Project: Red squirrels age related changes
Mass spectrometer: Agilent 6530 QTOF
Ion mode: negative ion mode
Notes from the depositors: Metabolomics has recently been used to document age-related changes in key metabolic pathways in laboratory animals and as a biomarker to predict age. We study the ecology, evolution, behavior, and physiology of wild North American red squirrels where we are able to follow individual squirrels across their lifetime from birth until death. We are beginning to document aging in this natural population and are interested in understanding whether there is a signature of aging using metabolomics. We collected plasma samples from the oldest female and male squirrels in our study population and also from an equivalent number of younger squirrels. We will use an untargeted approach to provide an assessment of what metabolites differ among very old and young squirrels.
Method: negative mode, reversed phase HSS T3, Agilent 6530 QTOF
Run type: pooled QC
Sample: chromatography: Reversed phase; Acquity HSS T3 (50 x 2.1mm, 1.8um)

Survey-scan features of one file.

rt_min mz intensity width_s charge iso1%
18.21 269.839 1.9e3 71 - -
18.21 209.833 1.5e3 27 - -
18.22 233.122 3.0e3 4 - -
18.23 495.259 1.5e3 6 - -
18.25 331.192 3.7e3 5 1 22
18.26 493.244 1.4e3 7 1 41
18.27 285.127 3.6e3 16 1 22
18.28 361.187 1.5e3 10 - -
18.29 333.206 2.8e3 7 1 34
18.29 242.946 2.0e3 35 - -
18.30 213.149 8.4e3 5 - -
18.30 339.103 4.4e3 5 1 24
18.32 419.230 1.4e3 5 - -
18.34 498.289 7.6e3 9 1 32
18.34 637.358 2.4e3 5 1 37
18.34 253.180 1.6e3 5 - -
18.35 271.835 1.8e3 28 - -
18.36 205.840 4.5e3 30 - -
18.36 541.338 3.4e3 4 1 29
18.36 651.339 1.9e3 7 1 39
18.36 511.255 1.4e3 5 1 49
18.38 672.296 2.2e3 15 - -
18.38 531.308 1.5e3 4 1 31
18.38 207.932 1.3e3 17 - -
18.39 207.836 4.6e3 30 - -
18.39 325.202 2.8e3 5 1 23
18.41 671.292 5.4e3 14 - -
18.41 242.947 1.8e3 12 - -
18.42 650.139 1.9e3 7 1 42
18.42 682.150 1.7e3 6 - -
18.43 658.174 1.6e3 6 1 29
18.44 344.654 1.5e3 26 - -
18.44 285.207 2.2e3 5 1 26
18.44 134.865 1.7e3 12 - -
18.46 413.218 1.4e3 4 - -
18.47 690.317 6.0e3 43 1 40
18.48 267.850 1.6e3 5 - -
18.48 288.620 1.5e3 14 - -
18.49 267.848 1.4e3 31 - -
18.49 477.249 5.7e3 6 1 34
